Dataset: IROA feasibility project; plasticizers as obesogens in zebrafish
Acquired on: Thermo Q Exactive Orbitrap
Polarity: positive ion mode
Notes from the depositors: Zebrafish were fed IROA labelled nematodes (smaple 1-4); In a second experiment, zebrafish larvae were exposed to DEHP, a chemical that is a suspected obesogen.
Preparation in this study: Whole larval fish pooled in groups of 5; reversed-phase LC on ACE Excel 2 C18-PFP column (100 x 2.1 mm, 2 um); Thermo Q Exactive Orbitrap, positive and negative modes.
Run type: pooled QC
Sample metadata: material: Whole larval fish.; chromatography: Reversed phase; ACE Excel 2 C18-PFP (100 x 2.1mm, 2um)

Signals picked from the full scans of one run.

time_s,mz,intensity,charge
632,89.507,1.5e5,-
632,241.142,6.4e5,1
632,237.102,1.1e6,1
632,259.084,5.9e5,1
632,223.133,2.1e5,1
632,289.154,1.5e5,1
633,334.129,1.4e5,1
633,310.200,8.5e5,1
633,255.158,2.3e5,-
633,89.507,1.5e5,-
634,130.065,4.7e5,1
635,226.180,1.1e6,1
635,266.172,5.2e5,1
635,74.060,4.8e5,-
635,201.112,3.3e5,1
635,88.076,1.9e5,-
635,218.138,1.5e5,-
635,223.093,1.5e5,1
636,191.107,2.5e5,1
636,427.264,4.1e5,1
636,226.144,1.5e5,1
636,387.274,1.5e5,1
637,273.169,6.0e5,1
637,323.145,2.9e5,1
637,295.151,1.5e5,1
638,243.158,4.1e5,1
638,225.147,1.9e5,-
638,265.141,1.9e5,1
638,371.188,1.5e5,1
638,162.067,1.3e6,2
638,225.109,8.0e5,1
638,227.164,6.7e5,1
638,125.096,4.8e5,1
638,157.122,3.1e5,1
638,171.102,3.0e5,1
638,153.091,2.9e5,1
639,150.559,3.6e5,2
639,432.310,2.9e5,1
639,414.298,1.9e5,1
639,450.322,1.6e5,1
640,361.183,3.8e5,1
640,310.200,2.4e5,1
640,378.212,2.0e5,1
640,151.075,2.6e5,1
640,215.127,2.0e5,1
640,253.096,1.3e5,1
642,166.122,2.0e5,1
642,184.133,1.9e5,1
643,387.202,2.9e5,1
643,199.180,1.5e5,1
644,302.232,3.7e5,1
644,79.018,7.0e5,-
644,169.594,4.9e5,2
644,354.159,3.0e5,-
644,125.096,1.3e6,1
644,593.324,1.1e6,1
644,587.311,7.2e5,1
644,313.143,6.7e5,1
644,239.164,5.9e5,1
644,319.149,3.8e5,1
644,273.169,2.6e5,-
644,97.101,2.1e5,-
644,615.307,1.7e5,1
644,108.536,1.5e5,-
644,307.229,1.5e5,-
644,200.093,1.4e5,-
644,221.153,1.4e5,-
645,361.184,7.9e5,1
645,229.143,6.0e5,1
645,378.212,3.1e5,1
645,143.106,3.1e5,-
645,153.091,2.3e5,-
645,166.074,1.8e5,2
645,107.085,1.7e5,-
645,157.069,1.5e5,-
645,185.569,1.4e5,2
645,318.227,1.4e5,-
645,247.154,1.4e5,-
645,175.080,1.9e5,-
645,306.226,8.1e5,-
645,84.064,4.0e5,-
645,88.023,3.3e5,-
645,383.166,2.8e5,-
645,113.036,1.3e5,-
645,111.541,3.8e5,-
645,201.148,2.7e5,1
646,253.143,1.7e5,-
646,224.127,1.7e5,1
646,89.507,1.6e5,-
646,129.091,2.2e5,-
647,140.068,9.6e5,-
647,211.097,7.3e5,1
647,311.146,1.6e5,1
648,218.153,3.6e5,1
648,165.091,1.8e5,-
648,82.022,1.7e5,-
648,89.507,1.4e5,-
649,327.141,1.7e5,1
649,213.148,5.1e5,1
649,231.158,1.6e5,1
650,275.184,1.1e6,1
650,177.583,3.0e5,2
650,198.096,2.4e5,2
651,193.122,1.6e5,1
652,229.143,1.1e6,1
652,173.081,2.9e5,1
652,201.148,2.6e5,1
652,220.583,2.4e5,2
652,200.069,1.7e5,2
652,361.184,7.2e5,1
652,378.212,6.0e5,1
653,383.168,4.2e5,1
653,317.149,2.2e5,1
653,127.056,1.9e5,-
653,187.126,3.2e5,1
653,169.063,2.6e5,2
653,215.578,1.9e5,2
653,255.065,1.4e5,-
653,112.076,1.1e6,1
653,254.136,1.1e6,1
653,86.097,9.3e5,1
653,124.052,3.7e5,-
653,507.266,3.3e5,1
653,115.047,2.7e5,-
653,276.117,2.6e5,1
653,148.550,2.2e5,-
653,199.108,2.1e5,1
653,106.041,1.4e5,-
653,147.068,9.6e5,-
653,136.062,2.2e5,-
653,311.128,1.9e5,1
653,157.555,1.6e5,-
654,297.166,8.4e5,1
654,253.142,2.7e5,-
654,275.125,2.1e5,-
654,235.132,1.3e5,-
654,275.184,7.0e5,1
654,198.096,1.4e5,2
654,177.583,1.3e5,-
655,369.189,1.3e5,-
655,112.018,2.9e5,-
655,88.076,1.8e5,-
655,89.507,1.5e5,-
656,241.142,1.9e5,1
656,122.547,1.1e6,-
656,261.109,1.8e5,1
657,268.225,1.9e5,1
658,205.614,2.9e5,2
658,313.236,2.2e5,1
658,226.127,1.6e5,2
658,331.248,1.2e6,1
658,295.227,7.1e5,1
658,353.228,2.7e5,1
658,104.107,4.0e5,1
658,512.336,3.4e5,1
659,243.158,2.9e5,1
659,260.185,1.3e5,1
660,202.216,3.2e5,1
660,79.018,3.5e5,-
660,231.158,5.7e5,1
660,213.148,3.1e5,1
660,176.083,2.4e5,2
660,207.078,1.7e5,2
660,357.190,1.4e5,1
661,375.199,5.3e5,1
661,392.226,2.7e5,1
661,327.141,2.1e5,1
661,397.183,2.0e5,1
661,229.143,1.3e5,-
661,416.317,2.8e5,1
661,181.057,7.8e5,2
661,241.107,7.4e5,1
661,181.086,7.0e5,1
661,201.570,1.9e5,2
662,448.304,3.1e5,1
663,314.232,2.7e5,1
664,155.106,3.7e5,1
664,261.109,3.4e5,1
664,109.101,2.2e5,1
664,173.117,1.5e5,1
664,239.127,1.4e5,1
664,151.075,2.1e5,1
665,205.614,2.9e5,2
665,327.141,3.8e5,1
665,353.228,3.5e5,1
665,313.236,3.2e5,1
665,295.227,2.5e5,1
665,226.128,1.5e5,2
665,385.183,1.4e5,1
666,89.507,1.4e5,-
666,265.142,6.5e5,1
666,225.147,5.3e5,1
666,427.264,4.2e5,1
666,185.153,2.4e5,1
666,182.083,2.2e5,2
666,405.285,1.9e5,1
666,260.185,1.8e5,1
666,192.138,1.6e5,1
667,229.143,6.4e5,1
667,392.226,5.2e5,1
